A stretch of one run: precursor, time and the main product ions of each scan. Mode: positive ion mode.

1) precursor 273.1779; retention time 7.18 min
Product m/z, RelativeIntensity %
273.179, 100
230.223, 25
229.217, 10
212.212, 9
231.224, 6
248.231, 6
124.907, 5
98.103, 4
137.147, 4
173.146, 4
227.788, 4
231.056, 4
137.131, 3
104.074, 3
249.232, 3
271.167, 3
95.083, 3
109.099, 3

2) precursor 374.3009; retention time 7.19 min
Product m/z, RelativeIntensity %
374.302, 100
372.381, 13
113.920, 4
76.933, 4
162.969, 4
372.259, 4
344.969, 4
332.189, 4
166.086, 4
328.831, 4
247.206, 3
335.152, 3
371.737, 3
340.397, 3
217.147, 3
308.168, 3
281.729, 3
297.239, 3

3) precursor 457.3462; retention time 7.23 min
Product m/z, RelativeIntensity %
457.350, 100
352.364, 11
415.216, 9
455.333, 9
323.197, 9
336.053, 9
440.307, 9
275.022, 8
455.814, 8
353.371, 8
398.183, 8
450.776, 8
199.024, 7
124.994, 7
211.203, 7
171.115, 7
455.262, 6
391.185, 6

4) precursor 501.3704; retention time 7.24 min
Product m/z, RelativeIntensity %
501.377, 100
274.180, 15
499.365, 14
499.382, 13
116.003, 10
356.134, 9
498.371, 8
273.180, 8
433.385, 8
477.273, 8
461.196, 7
367.205, 7
368.201, 7
435.180, 7
479.209, 7
365.270, 7
368.885, 7
323.183, 6

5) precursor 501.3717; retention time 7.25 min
Product m/z, RelativeIntensity %
501.374, 100
435.176, 14
499.834, 13
189.107, 10
226.948, 9
309.193, 9
490.815, 9
368.200, 8
498.371, 8
367.185, 7
377.307, 7
145.107, 7
430.898, 7
290.194, 7
478.521, 7
499.370, 7
429.296, 6
475.517, 6

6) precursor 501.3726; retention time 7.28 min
Product m/z, RelativeIntensity %
501.375, 100
221.136, 11
435.175, 9
395.731, 8
226.957, 8
465.393, 8
332.958, 7
433.508, 7
312.217, 7
335.221, 7
434.669, 6
485.336, 6
494.105, 6
439.245, 6
481.245, 6
377.245, 5
300.681, 5
495.885, 5

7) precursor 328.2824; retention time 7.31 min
Product m/z, RelativeIntensity %
328.283, 100
239.229, 69
302.956, 45
265.225, 43
137.142, 37
309.280, 36
283.258, 34
175.150, 33
275.256, 31
326.376, 30
151.116, 28
267.267, 28
285.217, 27
313.273, 25
95.079, 24
219.207, 23
307.686, 22
195.802, 15

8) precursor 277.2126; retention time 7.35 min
Product m/z, RelativeIntensity %
277.214, 100
237.192, 19
263.055, 13
211.879, 11
237.229, 11

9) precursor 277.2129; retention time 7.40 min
Product m/z, RelativeIntensity %
277.215, 100
132.092, 10
196.003, 9
261.224, 8
209.148, 7
219.078, 7
275.107, 7
149.100, 7
150.100, 7
237.224, 6
167.109, 6
179.110, 5
103.142, 5
177.124, 5
238.220, 5
274.036, 4
250.002, 2
217.012, 2

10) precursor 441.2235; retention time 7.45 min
Product m/z, RelativeIntensity %
441.227, 100
439.331, 15
438.782, 12
144.097, 10
192.944, 10
300.250, 10
394.247, 10
424.111, 9
277.214, 9
328.683, 9
439.270, 8
361.327, 8
293.184, 8
401.261, 8
388.083, 7
385.812, 7
327.277, 7
282.270, 6

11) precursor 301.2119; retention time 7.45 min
Product m/z, RelativeIntensity %
299.193, 100
212.158, 10
153.124, 9
264.185, 8
217.199, 8
135.071, 7
299.144, 7
220.784, 6
271.232, 6
272.233, 6
241.237, 6
296.342, 5
240.227, 5

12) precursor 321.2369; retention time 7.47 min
Product m/z, RelativeIntensity %
321.241, 100
277.215, 49
251.802, 22
309.119, 20
105.069, 18
319.215, 18
151.160, 17
140.003, 15
302.267, 14
259.220, 13
210.991, 13
221.146, 13
278.890, 11
148.090, 10

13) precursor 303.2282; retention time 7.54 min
Product m/z, RelativeIntensity %
303.226, 100
238.226, 26
301.206, 24
283.207, 23
301.275, 22
208.230, 22
179.105, 19
242.884, 18
240.239, 18
281.171, 17
244.176, 16
284.293, 15
215.192, 14
183.120, 11
176.126, 3

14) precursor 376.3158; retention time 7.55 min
Product m/z, RelativeIntensity %
376.316, 100
358.134, 6
240.005, 5
120.088, 5
337.158, 5
337.209, 5
355.322, 5
271.252, 5
330.884, 5
154.071, 4
264.930, 4
333.946, 4
128.126, 4
297.110, 4
300.347, 4
372.877, 4
191.000, 4
339.153, 4

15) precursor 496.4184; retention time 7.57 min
Product m/z, RelativeIntensity %
479.387, 100
496.422, 60
177.110, 48
127.150, 36
247.228, 32
435.350, 31
494.251, 31
123.125, 30
362.927, 29
158.967, 27
480.398, 27
493.782, 27
464.226, 24
178.110, 22
359.204, 22
325.275, 18
226.948, 17
465.440, 17

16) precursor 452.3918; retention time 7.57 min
Product m/z, RelativeIntensity %
435.366, 100
239.151, 31
316.958, 25
325.214, 23
412.939, 23
228.176, 22
452.387, 22
177.113, 21
339.237, 19
285.279, 18
436.370, 18
399.092, 17
435.196, 17
383.171, 17
437.391, 16
449.773, 16
197.147, 15
243.869, 15

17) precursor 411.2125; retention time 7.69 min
Product m/z, RelativeIntensity %
411.214, 100
142.940, 9
313.206, 9
377.307, 7
295.219, 7
190.083, 6
343.216, 6
299.234, 6
167.147, 5
409.219, 5
366.739, 5
327.170, 5
137.866, 5
329.113, 5
199.071, 4
330.157, 4
271.137, 4
361.823, 3

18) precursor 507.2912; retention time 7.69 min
Product m/z, RelativeIntensity %
427.338, 100
441.275, 17
187.101, 16
504.364, 16
447.169, 15
468.800, 15
504.333, 15
507.292, 14
437.258, 14
334.802, 14
482.219, 14
428.393, 14
489.423, 14
504.651, 13
159.120, 12
464.201, 12
428.347, 12
302.275, 11

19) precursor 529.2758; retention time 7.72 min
Product m/z, RelativeIntensity %
527.282, 100
142.936, 96
529.274, 92
451.388, 67
240.160, 60
230.080, 58
251.237, 58
494.327, 58
287.206, 56
188.003, 55
347.263, 55
449.374, 55
373.232, 54
313.227, 52
414.247, 52
443.209, 52
492.386, 52
239.109, 51

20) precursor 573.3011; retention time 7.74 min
Product m/z, RelativeIntensity %
573.306, 100
554.479, 26
493.415, 23
553.012, 22
455.371, 18
307.250, 17
552.669, 17
571.677, 17
312.257, 16
537.493, 16
571.405, 16
543.555, 15
436.177, 15
498.926, 15
269.250, 14
407.320, 14
220.113, 14
295.315, 14

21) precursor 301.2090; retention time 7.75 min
Product m/z, RelativeIntensity %
301.207, 100
258.248, 58
98.113, 45
173.031, 36
251.161, 34
241.240, 33
260.292, 33
145.155, 26
299.220, 26
278.070, 25
183.937, 4

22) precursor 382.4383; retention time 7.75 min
Product m/z, RelativeIntensity %
382.441, 100
213.184, 31
339.175, 31
376.719, 30
272.134, 24
214.249, 23
313.213, 23
283.881, 22
124.161, 22
292.265, 22
295.271, 21
339.931, 20
117.069, 20
314.204, 20
331.217, 18
127.119, 16
315.051, 11
153.161, 10

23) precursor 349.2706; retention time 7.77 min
Product m/z, RelativeIntensity %
347.256, 100
349.273, 21
347.117, 17
331.334, 13
201.935, 12
341.030, 11
347.180, 10
229.909, 10
345.717, 8
343.954, 8

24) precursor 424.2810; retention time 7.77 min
Product m/z, RelativeIntensity %
422.331, 100
222.114, 98
226.248, 98
252.125, 91
304.119, 91
405.291, 87
266.154, 80
218.919, 78
421.285, 76
424.276, 71
313.215, 69
354.248, 64
421.203, 62
363.059, 56
121.061, 47
359.247, 42
134.070, 13

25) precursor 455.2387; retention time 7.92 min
Product m/z, RelativeIntensity %
455.242, 100
142.939, 10
386.271, 5
419.701, 4
453.237, 4
123.114, 4
341.014, 4
452.390, 4
384.454, 4
375.274, 3
96.101, 3
423.812, 3
111.041, 3
331.250, 3
245.132, 3
330.689, 3
234.183, 3
386.196, 3

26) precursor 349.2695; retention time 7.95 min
Product m/z, RelativeIntensity %
349.271, 100
347.257, 10
347.187, 9
314.045, 6
332.330, 6
282.003, 6
125.054, 5
235.125, 5
311.180, 5
333.219, 5
150.989, 5
279.192, 4
345.786, 4
95.888, 4
306.261, 4
345.287, 2
178.203, 2

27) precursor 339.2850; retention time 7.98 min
Product m/z, RelativeIntensity %
339.288, 100
337.108, 27
322.306, 24
298.181, 18
175.034, 15
337.202, 14
257.880, 13
296.219, 11
259.249, 10

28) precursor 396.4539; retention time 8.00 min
Product m/z, RelativeIntensity %
396.456, 100
327.224, 28
228.269, 17
328.230, 16
107.090, 11
223.109, 10
394.327, 9
326.119, 8
278.183, 8
366.427, 8
214.256, 7
324.403, 7
335.239, 7
377.322, 7
179.889, 7
217.038, 7
393.308, 6
394.466, 6

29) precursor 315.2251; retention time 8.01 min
Product m/z, RelativeIntensity %
315.227, 100
272.268, 24
273.261, 14
295.251, 12
101.057, 10
270.250, 9
313.126, 9
110.106, 9
207.927, 9
239.229, 9
313.219, 9
119.091, 8
236.245, 8
163.073, 8
313.362, 7
290.279, 7
200.081, 6
242.259, 6

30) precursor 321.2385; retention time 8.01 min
Product m/z, RelativeIntensity %
321.239, 100
242.027, 25
319.154, 25
139.110, 21
163.167, 19
172.969, 19
160.159, 17
195.165, 17
183.147, 17
261.128, 16
302.203, 16
147.887, 13
318.349, 10
263.126, 6
224.789, 5

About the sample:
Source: Homo sapiens
MS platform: maXis
Study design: Skin swab samples were collected from 17 facial spots of one volunteer every day for 10 days to map the skin surface chemistry over time. Beauty products used by the subject were also analysed to relate skin molecules to product exposure.
Preparation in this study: Skin swabs extracted in 50% ethanol, analysed by LC-MS/MS on a Bruker maXis qTOF.
Material: facial skin swab
Time: day 2
Project: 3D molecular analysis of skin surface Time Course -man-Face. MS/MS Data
